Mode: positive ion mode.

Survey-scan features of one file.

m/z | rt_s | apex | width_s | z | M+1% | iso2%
163.939 | 1134 | 1.2e1 | 3 | - | - | -
223.069 | 1135 | 5.1e0 | 2 | - | - | -
103.960 | 1135 | 4.1e0 | 7 | - | - | -
111.970 | 1136 | 6.1e0 | 4 | - | - | -
142.967 | 1137 | 2.8e1 | 5 | - | - | -
195.924 | 1137 | 9.1e0 | 5 | - | - | -
471.805 | 1137 | 4.1e0 | 5 | - | - | -
149.954 | 1138 | 6.2e0 | 4 | - | - | -
245.866 | 1138 | 3.0e0 | 4 | - | - | -
241.891 | 1138 | 1.6e1 | 5 | - | - | -
151.952 | 1138 | 4.1e0 | 4 | - | - | -
105.967 | 1139 | 3.0e0 | 4 | - | - | -
100.935 | 1139 | 7.1e0 | 4 | - | - | -
217.867 | 1139 | 5.1e0 | 4 | - | - | -
159.974 | 1141 | 1.7e1 | 5 | - | - | -
163.945 | 1141 | 2.3e1 | 3 | - | - | -
124.956 | 1142 | 3.0e0 | 4 | - | - | -
195.916 | 1143 | 8.1e0 | 5 | - | - | -
236.941 | 1143 | 5.1e0 | 3 | - | - | -
191.951 | 1143 | 3.0e0 | 6 | - | - | -
112.959 | 1143 | 7.1e0 | 4 | - | - | -
304.892 | 1143 | 6.1e0 | 4 | - | - | -
105.963 | 1143 | 3.0e0 | 4 | - | - | -
107.951 | 1144 | 2.2e1 | 4 | - | - | -
146.937 | 1145 | 2.4e1 | 7 | - | - | -
182.967 | 1145 | 1.0e1 | 2 | - | - | -
163.944 | 1146 | 2.0e1 | 6 | - | - | -
408.801 | 1146 | 1.3e1 | 6 | - | - | -
114.971 | 1147 | 1.3e1 | 5 | - | - | -
128.951 | 1147 | 3.3e1 | 6 | - | - | -
100.936 | 1147 | 9.1e0 | 5 | - | - | -
107.000 | 1147 | 4.1e0 | 4 | - | - | -
453.782 | 1148 | 1.0e1 | 5 | - | - | -
126.956 | 1148 | 4.3e0 | 3 | - | - | -
137.978 | 1148 | 4.1e0 | 5 | - | - | -
139.966 | 1148 | 2.1e1 | 9 | - | - | -
156.968 | 1148 | 6.1e0 | 6 | - | - | -
145.933 | 1149 | 3.1e1 | 5 | - | - | -
161.966 | 1149 | 4.1e0 | 4 | - | - | -
468.790 | 1149 | 2.0e0 | 4 | - | - | -
241.892 | 1150 | 1.4e1 | 3 | - | - | -
145.931 | 1151 | 3.4e1 | 4 | - | - | -
114.965 | 1151 | 1.0e1 | 4 | - | - | -
186.960 | 1152 | 2.9e1 | 10 | - | - | -
136.943 | 1152 | 3.0e0 | 3 | - | - | -
118.944 | 1152 | 3.4e1 | 15 | - | - | -
275.892 | 1152 | 5.1e0 | 4 | - | - | -
142.966 | 1153 | 1.8e1 | 10 | - | - | -
100.934 | 1155 | 1.0e1 | 10 | - | - | -
106.997 | 1155 | 6.1e0 | 5 | - | - | -
135.948 | 1156 | 3.3e1 | 23 | 1 | 9 | -
258.895 | 1156 | 1.7e1 | 6 | - | - | -
408.787 | 1157 | 9.1e0 | 7 | - | - | -
141.000 | 1157 | 4.1e0 | 6 | - | - | -
146.942 | 1157 | 1.1e1 | 4 | - | - | -
156.970 | 1157 | 6.1e0 | 4 | - | - | -
107.954 | 1158 | 1.3e1 | 3 | - | - | -
453.787 | 1158 | 1.0e1 | 4 | - | - | -
259.881 | 1158 | 5.1e0 | 4 | - | - | -
512.811 | 1158 | 5.1e0 | 7 | - | - | -
471.803 | 1160 | 7.1e0 | 5 | - | - | -
133.957 | 1160 | 3.0e0 | 4 | - | - | -
101.970 | 1161 | 6.1e0 | 4 | - | - | -
186.957 | 1161 | 2.8e1 | 5 | - | - | -
112.957 | 1161 | 5.0e0 | 7 | - | - | -
135.951 | 1162 | 2.5e1 | 4 | - | - | -
126.950 | 1163 | 3.0e0 | 3 | - | - | -
158.005 | 1163 | 4.1e0 | 4 | - | - | -
144.974 | 1164 | 3.0e0 | 5 | - | - | -
100.937 | 1165 | 7.6e0 | 6 | - | - | -
129.958 | 1168 | 8.0e0 | 3 | - | - | -
